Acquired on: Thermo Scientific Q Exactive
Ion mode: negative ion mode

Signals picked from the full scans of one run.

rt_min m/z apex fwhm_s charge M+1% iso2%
2.61 461.204 9.3e5 15 - - -
2.61 357.119 7.8e5 14 - - -
2.61 395.172 7.3e5 11 - - -
2.62 229.181 1.5e6 6 - - -
2.62 487.255 1.4e6 12 - - -
2.62 403.270 1.3e6 7 - - -
2.62 489.235 1.3e6 13 - - -
2.62 163.077 1.2e6 9 - - -
2.62 258.106 1.1e6 10 - - -
2.62 531.282 9.4e5 9 - - -
2.62 449.203 7.1e5 8 - - -
2.62 137.097 6.7e5 7 - - -
2.62 356.180 6.7e5 4 - - -
2.62 101.061 5.9e5 8 - - -
2.62 263.628 1.5e6 6 - - -
2.62 488.247 1.4e6 5 - - -
2.62 491.251 1.3e6 6 - - -
2.62 435.224 1.3e6 8 - - -
2.62 145.087 1.3e6 9 - - -
2.62 401.255 1.1e6 12 - - -
2.62 447.188 6.9e5 6 - - -
2.62 383.280 6.7e5 7 - - -
2.62 533.297 6.4e5 6 - - -
2.62 533.261 5.2e5 2 - - -
2.63 359.136 1.5e6 9 - - -
2.63 125.061 1.5e6 12 - - -
2.63 425.183 7.2e5 12 - - -
2.63 505.230 5.9e5 2 - - -
2.63 417.602 1.0e6 2 - - -
2.63 416.998 5.5e5 2 - - -
2.63 493.266 5.3e5 4 - - -
2.64 135.045 1.0e6 7 - - -
2.64 125.097 7.7e5 9 - - -
2.64 209.082 7.6e5 7 - - -
2.64 298.138 7.1e5 5 - - -
2.64 129.092 1.5e6 6 - - -
2.64 389.581 1.2e6 3 - - -
2.64 195.066 1.1e6 6 - - -
2.64 153.056 1.1e6 12 - - -
2.64 446.202 6.3e5 2 - - -
2.65 345.228 1.5e6 8 - - -
2.65 281.103 1.4e6 11 - - -
2.65 489.270 1.2e6 8 - - -
2.65 477.271 1.1e6 5 - - -
2.65 235.098 8.7e5 4 - - -
2.65 131.071 8.3e5 7 - - -
2.65 373.046 6.5e5 5 - - -
2.65 445.173 4.6e5 4 - - -
2.65 179.108 4.2e5 2 - - -
2.65 158.061 4.1e5 3 - - -
2.65 399.166 1.6e6 13 - - -
2.65 331.213 1.2e6 9 - - -
2.65 309.135 9.8e5 12 - - -
2.65 405.287 8.2e5 4 - - -
2.65 197.118 8.2e5 9 - - -
2.65 402.222 7.3e5 7 - - -
2.65 173.082 7.0e5 6 - - -
2.65 405.250 5.6e5 5 - - -
2.65 404.201 5.6e5 2 - - -
2.65 342.164 5.3e5 5 - - -
2.65 87.045 5.0e5 3 - - -
2.66 311.150 1.6e6 17 - - -
2.66 443.193 1.3e6 13 - - -
2.66 473.275 1.3e6 8 - - -
2.66 201.113 1.2e6 9 - - -
2.66 419.194 1.1e6 9 - - -
2.66 391.162 1.1e6 5 - - -
2.66 358.196 1.0e6 10 - - -
2.66 529.266 9.8e5 13 - - -
2.66 73.029 8.9e5 26 - - -
2.66 361.224 8.8e5 8 - - -
2.66 461.276 8.6e5 8 - - -
2.66 101.024 8.4e5 47 - - -
2.66 149.061 8.4e5 5 - - -
2.66 181.087 7.7e5 8 - - -
2.66 194.906 7.1e5 3 - - -
2.66 95.050 6.6e5 7 - - -
2.66 330.129 4.7e5 3 - - -
2.66 545.370 4.2e5 2 - - -
2.66 215.165 1.5e6 5 - - -
2.66 491.359 1.4e6 4 - - -
2.66 183.066 1.4e6 8 - - -
2.66 137.061 1.1e6 9 - - -
2.66 329.234 1.0e6 10 - - -
2.66 403.161 9.4e5 13 - - -
2.66 183.103 8.8e5 9 - - -
2.66 345.119 8.7e5 13 - - -
2.66 113.025 8.2e5 9 - - -
2.66 295.155 8.2e5 14 - - -
2.66 209.118 8.0e5 6 - - -
2.66 401.146 7.8e5 6 - - -
2.66 681.378 7.5e5 2 - - -
2.66 280.237 7.2e5 6 - - -
2.66 390.538 6.6e5 1 - - -
2.66 203.056 6.3e5 6 - - -
2.66 193.087 6.3e5 7 - - -
2.66 97.030 6.0e5 6 - - -
2.66 143.035 5.8e5 3 - - -
2.66 230.112 5.5e5 3 - - -
2.66 268.931 5.5e5 2 - - -
2.66 269.212 5.0e5 2 - - -
2.66 282.252 4.8e5 5 - - -
2.66 228.096 4.4e5 3 - - -
2.67 139.077 1.6e6 8 - - -
2.67 111.045 1.5e6 8 - - -
2.67 151.076 1.3e6 6 - - -
2.67 167.071 1.0e6 10 - - -
2.67 389.147 1.0e6 5 - - -
2.67 233.103 9.0e5 10 - - -
2.67 333.193 7.8e5 6 - - -
2.67 258.143 7.3e5 6 - - -
2.67 478.226 7.1e5 4 - - -
2.67 433.245 6.7e5 6 - - -
2.67 217.108 5.6e5 10 - - -
2.67 270.928 5.6e5 2 - - -
2.67 459.189 5.0e5 4 - - -
2.67 559.276 4.1e5 2 - - -
2.67 349.151 1.5e6 3 - - -
2.67 199.061 1.4e6 8 - - -
2.67 141.056 8.9e5 11 - - -
2.67 347.135 8.1e5 12 - - -
2.67 123.082 7.5e5 5 - - -
2.67 223.098 6.2e5 7 - - -
2.67 473.203 5.8e5 3 - - -
2.67 288.117 5.8e5 3 - - -
2.67 260.122 5.8e5 6 - - -
2.67 883.534 5.2e5 2 - - -
2.67 135.082 4.8e5 2 - - -
2.67 274.102 4.8e5 2 - - -
2.67 246.107 4.7e5 5 - - -
2.68 479.374 1.1e6 4 - - -
2.68 359.245 7.9e5 11 - - -
2.68 378.141 5.2e5 2 - - -
2.69 377.183 1.4e6 7 - - -
2.69 857.519 1.2e6 4 - - -
2.69 389.220 1.1e6 2 - - -
2.69 141.092 9.9e5 6 - - -
2.69 461.751 9.2e5 5 - - -
2.69 111.082 5.5e5 5 - - -
2.69 237.113 5.0e5 5 - - -
2.69 402.186 5.0e5 1 - - -
2.69 274.138 4.8e5 3 - - -
2.70 187.061 1.2e6 14 - - -
2.70 203.093 9.9e5 7 - - -
2.70 139.040 8.4e5 8 - - -
2.70 157.087 6.8e5 8 - - -
2.70 151.040 6.7e5 7 - - -
2.70 391.198 6.1e5 6 - - -
2.70 411.204 5.3e5 4 - - -
2.70 291.145 5.0e5 3 - - -
2.70 217.072 1.5e6 4 - - -
2.70 171.066 1.4e6 6 - - -
2.70 195.103 1.2e6 8 - - -
2.70 245.140 1.1e6 7 - - -
2.70 461.250 9.7e5 5 - - -
2.70 247.119 9.6e5 4 - - -
2.70 299.027 8.4e5 2 - - -
2.70 317.197 7.5e5 8 - - -
2.71 143.071 1.6e6 37 - - -
2.71 115.077 1.2e6 6 - - -
2.71 275.150 7.4e5 5 - - -
2.71 305.125 5.4e5 2 - - -
2.71 172.106 5.2e5 3 - - -
2.71 155.108 7.0e5 6 - - -
2.71 146.025 5.8e5 2 - - -
2.72 451.212 1.6e6 3 - - -
2.72 261.098 1.4e6 6 - - -
2.72 305.080 1.3e6 4 - - -
2.72 261.135 1.1e6 6 - - -
2.72 335.091 9.7e5 4 - - -
2.72 449.195 9.3e5 2 - - -
2.72 449.175 9.1e5 3 - - -
2.72 319.096 8.1e5 3 - - -
2.72 303.101 6.5e5 2 - - -
2.72 347.091 6.3e5 3 - - -
2.72 419.148 5.8e5 3 - - -
2.72 391.117 5.5e5 4 - - -
2.72 481.185 5.1e5 3 - - -
2.72 409.146 4.9e5 3 - - -
2.72 479.170 4.0e5 2 - - -
2.72 626.347 1.6e6 3 1 38 -
2.72 277.085 1.6e6 3 - - -
2.72 578.346 1.6e6 3 1 33 -
2.72 349.106 1.6e6 3 - - -
2.72 291.101 1.5e6 3 - - -
2.72 391.152 1.4e6 3 - - -
2.72 289.085 1.3e6 2 - - -
2.72 439.283 1.2e6 3 - - -
2.72 395.184 1.2e6 3 - - -
2.72 127.077 1.1e6 6 - - -
2.72 339.122 1.1e6 3 - - -
2.72 347.127 1.0e6 3 - - -
2.72 465.226 9.7e5 2 - - -
2.72 305.117 9.7e5 3 - - -
2.72 333.111 9.2e5 3 - - -
2.72 263.069 8.6e5 3 - - -
2.72 435.179 8.3e5 3 - - -
2.72 367.117 8.2e5 4 - - -
2.72 437.159 8.1e5 3 - - -
2.72 479.206 7.8e5 3 - - -
2.72 337.123 7.6e5 2 - - -
2.72 323.164 7.4e5 3 - - -
2.72 319.177 7.2e5 5 - - -
2.72 405.132 6.8e5 3 - - -
2.72 453.190 6.7e5 2 - - -
2.72 369.132 6.6e5 3 - - -
2.72 463.175 6.3e5 3 - - -
2.72 375.121 6.2e5 3 - - -
2.72 321.075 5.8e5 4 - - -
2.72 525.249 5.0e5 2 - - -
2.72 439.211 5.0e5 2 - - -
2.72 580.363 4.9e5 2 - - -
2.72 433.163 4.9e5 2 - - -
2.72 353.014 4.9e5 1 - - -
2.72 265.121 4.6e5 2 - - -
2.72 263.106 4.6e5 2 - - -
2.72 249.054 4.0e5 4 - - -
2.73 251.070 1.4e6 3 - - -
2.73 421.165 1.3e6 3 - - -
2.73 525.283 1.3e6 5 - - -
2.73 379.153 1.3e6 3 - - -
2.73 259.155 1.2e6 7 - - -
2.73 341.138 1.2e6 3 - - -
2.73 467.206 1.1e6 3 - - -
2.73 377.137 1.1e6 3 - - -
2.73 363.158 1.1e6 2 - - -
2.73 351.158 1.1e6 3 - - -
2.73 381.133 1.0e6 4 - - -
2.73 397.164 1.0e6 2 - - -
2.73 337.216 1.0e6 3 - - -
2.73 465.190 1.0e6 3 - - -
2.73 395.148 1.0e6 3 - - -
2.73 425.159 9.5e5 3 - - -
2.73 355.153 9.3e5 2 - - -
2.73 367.153 9.0e5 3 - - -
2.73 321.148 8.9e5 3 - - -
2.73 451.174 8.7e5 3 - - -
2.73 381.169 8.3e5 3 - - -
2.73 279.064 8.2e5 4 - - -
2.73 423.143 8.0e5 3 - - -
2.73 453.227 7.9e5 2 - - -
2.73 325.106 7.3e5 3 - - -
2.73 283.096 6.8e5 2 - - -
2.73 405.168 6.8e5 2 - - -
2.73 409.200 6.6e5 3 - - -
2.73 335.163 6.4e5 3 - - -
2.73 311.108 6.2e5 2 - - -
2.73 509.253 6.1e5 3 - - -
2.73 377.173 6.0e5 2 - - -
2.73 469.222 5.9e5 3 - - -
2.73 379.188 5.9e5 2 - - -
2.73 291.065 5.7e5 3 - - -
2.73 425.177 5.5e5 3 - - -
2.73 463.210 5.3e5 2 - - -
2.73 355.250 5.0e5 5 - - -
2.73 439.175 5.0e5 3 - - -
2.73 523.233 4.6e5 2 - - -
2.73 507.236 4.6e5 2 - - -
2.73 361.106 4.5e5 3 - - -
2.73 455.206 4.5e5 1 - - -
2.73 253.067 4.1e5 3 - - -
2.73 237.054 1.6e6 3 - - -
2.73 423.180 1.5e6 4 - - -
2.73 379.117 1.3e6 4 - - -
2.73 281.116 1.3e6 2 - - -
2.73 411.180 1.1e6 3 - - -
2.73 339.158 1.1e6 2 - - -
2.73 295.132 9.7e5 2 - - -
2.73 281.080 8.8e5 3 - - -
2.73 297.092 8.6e5 3 - - -
2.73 297.111 8.3e5 3 - - -
2.73 481.222 7.8e5 2 - - -
2.73 325.143 7.4e5 2 - - -
2.73 437.195 7.4e5 3 - - -
2.73 476.279 6.9e5 4 - - -
2.73 353.174 6.4e5 2 - - -
2.73 421.199 5.9e5 3 - - -
2.73 351.105 5.8e5 3 - - -
2.73 383.148 5.3e5 2 - - -
2.73 309.075 5.3e5 4 - - -
2.73 397.200 5.0e5 2 - - -
2.73 265.049 4.8e5 4 - - -
2.73 425.195 4.4e5 3 - - -
2.74 159.066 1.6e6 6 - - -
2.74 265.085 7.9e5 3 - - -
2.74 571.291 5.6e5 3 - - -
2.74 145.051 5.2e5 30 - - -
2.74 381.114 4.2e5 2 - - -
2.74 427.171 1.3e6 4 1 21 -
2.74 273.171 1.1e6 6 - - -
2.74 237.090 7.2e5 3 - - -
2.74 325.087 4.5e5 3 - - -
2.74 528.310 4.1e5 4 - - -
2.74 620.338 3.9e5 3 - - -
2.74 267.065 3.2e5 2 - - -
2.75 556.318 1.5e6 5 1 25 32
2.75 840.532 8.1e5 27 1 59 53
2.75 524.300 7.8e5 6 - - -
2.75 478.295 5.6e5 3 - - -
2.75 253.085 3.8e5 3 - - -
2.75 195.043 3.7e5 4 - - -
2.75 462.287 3.6e5 4 - - -
2.75 496.269 3.4e5 5 - - -
2.75 508.341 3.6e5 3 - - -
2.76 302.982 2.8e5 17 - - -
2.76 178.051 2.4e5 4 - - -
2.76 162.843 6.2e5 24 - - -
2.76 135.895 5.8e5 8 - - -
2.76 498.264 2.4e5 6 - - -
2.76 341.125 2.2e5 2 - - -
2.77 164.840 5.6e5 24 - - -
2.77 132.868 3.4e5 28 - - -
2.77 491.488 2.4e5 20 - - -
2.77 91.967 4.2e5 23 - - -
2.77 408.988 3.6e5 18 - - -
2.77 216.981 2.5e5 12 - - -
2.77 275.481 2.5e5 17 - - -
2.77 146.967 2.3e5 22 - - -
2.78 383.485 4.3e5 21 - - -
2.78 276.480 2.5e5 13 - - -
2.78 106.923 7.2e5 23 - - -
2.78 410.985 3.2e5 19 - - -
2.79 125.946 1.3e6 21 - - -
2.79 303.980 1.3e6 23 - - -
2.79 328.485 1.0e6 21 - - -
2.79 74.940 8.0e5 25 - - -
2.79 411.984 4.0e5 22 - - -
2.79 199.970 6.4e5 23 - - -
2.79 407.989 5.9e5 21 - - -
2.79 327.486 5.4e5 20 - - -
2.79 382.487 4.8e5 18 - - -
2.79 127.017 2.7e5 15 - - -
2.79 352.989 2.6e5 20 - - -
2.79 516.991 2.3e5 13 - - -
2.79 819.532 2.2e5 25 - - -
2.79 137.892 1.9e5 5 - - -
2.80 248.980 1.4e6 23 - - -
2.80 123.949 1.4e6 22 - - -
2.80 354.986 1.1e6 22 - - -
2.80 108.920 7.5e5 22 - - -
2.80 409.987 7.5e5 22 - - -
2.80 464.987 6.9e5 24 1 36 -
2.80 127.944 4.6e5 21 - - -
2.80 381.488 3.4e5 18 - - -
2.80 252.974 3.1e5 23 - - -
2.80 195.030 2.5e5 9 - - -
2.80 166.835 2.4e5 21 - - -
2.80 132.900 2.4e5 6 - - -
2.80 458.996 2.1e5 21 - - -
2.80 246.983 8.0e5 23 - - -
2.80 384.484 3.1e5 20 - - -
2.80 435.490 2.6e5 20 - - -
2.80 99.926 2.4e5 14 - - -
2.80 291.210 2.3e5 18 - - -
2.80 597.495 2.3e5 18 - - -
2.80 282.252 1.8e5 28 - - -
2.81 329.483 1.1e6 22 - - -
2.81 332.479 2.7e5 18 - - -
2.81 462.990 1.0e6 22 - - -
2.81 358.981 5.0e5 23 - - -
2.81 515.993 4.1e5 21 - - -
2.81 489.491 3.8e5 20 - - -
2.81 517.990 3.4e5 21 - - -
2.81 437.486 2.5e5 19 - - -
2.81 385.482 2.0e5 15 - - -
2.81 837.008 1.9e5 16 - - -
2.82 356.983 1.2e6 23 - - -
2.82 461.991 3.8e5 21 - - -
2.82 327.233 3.0e5 21 - - -
2.82 460.993 6.5e5 24 - - -
2.83 299.986 7.2e5 24 - - -
2.83 331.480 5.4e5 22 - - -
2.83 319.241 4.6e5 21 - - -
2.83 436.488 3.3e5 18 - - -
2.83 466.984 2.9e5 23 - - -
2.83 208.935 5.2e5 28 - - -
2.83 357.982 5.0e5 21 - - -
2.83 623.997 2.1e5 18 - - -
2.84 250.977 8.9e5 23 - - -
2.85 419.329 2.6e5 16 - - -
2.87 622.000 2.1e5 17 - - -
2.88 305.977 5.1e5 23 - - -
2.90 189.041 7.0e5 22 - - -
2.90 838.007 2.9e5 12 - - -
2.90 463.988 4.1e5 21 - - -
2.90 353.988 3.4e5 22 - - -
2.90 199.134 1.9e5 16 - - -
2.91 355.985 8.3e5 22 - - -
2.91 836.010 2.3e5 15 - - -
2.92 330.482 9.1e5 23 - - -
2.92 490.490 3.3e5 20 - - -
2.92 488.493 3.3e5 19 - - -
2.92 596.496 2.0e5 18 - - -
2.94 159.030 3.2e5 22 - - -
2.95 201.041 2.1e5 17 - - -
2.96 297.099 2.3e5 16 - - -
2.97 464.302 4.7e5 18 1 35 -
2.97 622.998 2.4e5 19 - - -
2.97 173.082 2.2e5 25 - - -
2.98 103.040 4.5e5 27 - - -
